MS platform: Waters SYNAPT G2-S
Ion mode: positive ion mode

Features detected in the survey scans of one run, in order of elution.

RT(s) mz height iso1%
1138 361.066 7.7e2 -
1138 253.044 7.6e2 -
1138 338.158 5.4e2 -
1138 360.120 4.3e2 -
1138 430.150 4.1e2 -
1138 401.260 4.0e2 -
1139 387.120 6.1e2 -
1139 417.101 4.3e2 -
1140 212.234 5.0e2 -
1141 336.147 7.1e2 -
1141 230.137 5.3e2 -
1141 332.108 4.6e2 -
1141 159.968 4.1e2 -
1142 689.189 5.6e2 -
1142 372.088 5.6e2 -
1144 764.202 4.1e2 -
1145 399.243 5.7e2 -
1145 376.351 5.4e2 -
1145 416.107 4.4e2 -
1147 321.125 4.3e2 -
1147 429.314 3.9e2 -
1148 457.155 6.0e2 -
1148 691.587 4.1e2 -
1148 307.056 4.0e2 -
1149 258.275 7.6e2 -
1149 377.092 6.8e2 -
1149 240.060 4.3e2 -
1149 229.048 4.0e2 -
1150 500.476 5.9e2 -
1150 459.082 4.4e2 -
1150 577.363 4.3e2 -
1150 345.090 4.2e2 -
1150 547.353 4.1e2 -
1151 180.099 7.3e2 -
1151 291.082 4.0e2 -
1152 344.109 7.6e2 -
1152 387.093 6.5e2 -
1152 522.588 4.4e2 -
1152 272.092 4.3e2 -
1152 468.382 4.0e2 -
1153 415.146 6.7e2 -
1153 353.123 4.5e2 -
1154 373.119 4.0e2 -
1154 424.197 4.0e2 -
1155 407.331 4.0e2 -
1156 111.090 7.5e2 -
1156 329.101 6.7e2 -
1156 130.158 5.1e2 -
1156 437.199 4.0e2 -
1157 542.557 4.9e2 -
1157 232.065 4.3e2 -
1157 290.069 4.0e2 -
1158 333.062 7.0e2 -
1158 221.083 4.4e2 -
1159 387.119 5.1e2 -
1160 658.500 4.2e2 -
1160 666.578 3.9e2 -
1161 224.087 6.8e2 -
1161 430.155 5.5e2 -
1161 135.079 5.2e2 -
1161 529.508 4.5e2 -
1163 763.209 5.5e2 -
1163 342.014 4.2e2 -
1163 663.444 4.1e2 -
1163 312.358 4.1e2 -
1165 802.233 6.4e2 -
1165 316.082 4.5e2 -
1166 351.150 5.6e2 -
1166 296.127 4.0e2 -
1167 706.120 8.9e2 -
1168 178.131 4.2e2 -
1168 803.237 4.2e2 -
1168 614.475 4.1e2 -
1169 361.085 4.8e2 -
1170 353.126 5.3e2 -
1171 253.044 1.0e3 -
1171 332.060 8.0e2 -
1171 387.090 5.0e2 -
1172 313.155 5.4e2 -
1173 222.071 4.7e2 -
1173 414.163 4.1e2 -
1173 306.302 4.0e2 -
1174 530.521 5.9e2 -
1174 407.183 5.9e2 -
1174 259.058 5.6e2 -
1174 430.151 4.2e2 -
1175 486.110 4.1e2 -
1176 302.099 1.0e3 -
1177 422.187 5.1e2 -
1177 502.491 4.9e2 -
1177 305.061 4.5e2 -
1177 440.169 4.2e2 -
1179 333.055 6.0e2 -
1179 445.285 4.8e2 -
1180 335.136 5.1e2 -
1180 332.184 4.5e2 -
1180 338.159 4.3e2 -
1180 471.112 4.2e2 -
1180 497.228 4.0e2 -
1181 210.071 4.3e2 -
1182 460.475 5.4e2 -
1182 366.406 4.8e2 -
1183 373.066 6.0e2 -
1183 389.390 4.8e2 -
1184 665.578 6.4e2 -
1184 162.089 5.9e2 -
1184 492.179 5.2e2 -
1185 345.092 5.5e2 -
1185 332.060 4.9e2 -
1186 802.236 7.4e2 54
1186 763.214 7.0e2 -
1186 209.170 4.9e2 -
1186 666.576 4.6e2 -
1186 580.290 4.6e2 -
1186 639.266 4.5e2 -
1187 547.352 4.6e2 -
1187 474.131 4.4e2 -
1187 302.041 4.3e2 -
1188 706.122 7.8e2 -
1188 404.094 6.5e2 -
1188 273.074 4.5e2 -
1188 297.140 4.2e2 -
1189 282.047 4.9e2 -
1190 526.423 4.5e2 -
1191 389.394 5.1e2 -
1191 221.080 4.6e2 -
1191 780.131 4.4e2 -
1191 417.162 4.2e2 -
1192 614.171 7.6e2 -
1192 837.233 6.0e2 -
1192 689.186 5.6e2 -
1192 277.114 4.1e2 -
1193 360.123 5.8e2 -
1193 348.083 4.8e2 -
1193 310.197 4.8e2 -
1193 352.210 4.4e2 -
1193 333.053 4.3e2 -
1193 286.068 4.2e2 -
1195 538.152 8.0e2 -
1195 348.320 5.3e2 -
1195 430.084 5.0e2 -
1196 275.090 7.6e2 -
1197 217.102 4.7e2 -
1198 423.196 5.9e2 -
1199 209.152 6.2e2 -
1199 457.154 5.7e2 -
1199 313.153 5.6e2 -
1199 570.582 5.1e2 -
1199 556.439 4.7e2 -
1199 504.100 4.0e2 -
1200 336.148 7.4e2 -
1201 522.589 5.8e2 -
1202 180.100 6.9e2 -
1203 316.081 5.0e2 -
1203 492.176 4.7e2 -
1204 403.099 1.1e3 -
1204 373.066 6.0e2 -
1204 243.130 4.5e2 -
1205 530.519 7.3e2 -
1205 416.031 5.8e2 -
1205 277.101 4.2e2 -
1206 335.337 4.9e2 -
1207 419.118 5.9e2 -
1208 417.100 4.9e2 -
1208 664.452 4.9e2 -
1208 389.109 4.3e2 -
1208 421.230 4.1e2 -
1208 144.100 4.0e2 -
1209 468.382 4.2e2 -
1209 547.353 4.2e2 -
1212 346.342 4.1e2 -
1212 345.084 4.1e2 -
1213 364.137 4.2e2 -
1213 570.445 4.1e2 -
1213 328.117 4.1e2 -
1214 404.091 9.4e2 30
1214 614.172 6.1e2 -
1214 377.097 5.3e2 -
1215 430.154 4.0e2 -
1215 395.116 4.0e2 -
1216 208.094 6.5e2 -
1216 539.156 4.5e2 -
1217 387.122 6.9e2 -
1217 689.192 6.0e2 -
1217 372.089 4.8e2 -
1217 631.105 4.8e2 -
1217 419.118 4.2e2 -
1218 377.090 6.1e2 -
1219 361.066 8.5e2 -
1219 763.210 6.2e2 -
1219 418.240 5.8e2 -
1219 280.115 5.5e2 -
1219 347.129 4.5e2 -
1219 663.443 4.5e2 -
1220 665.571 6.2e2 -
1220 352.103 4.0e2 -
1221 226.177 1.1e3 -
1221 614.475 5.8e2 -
1221 348.085 5.0e2 -
1221 637.296 5.0e2 -
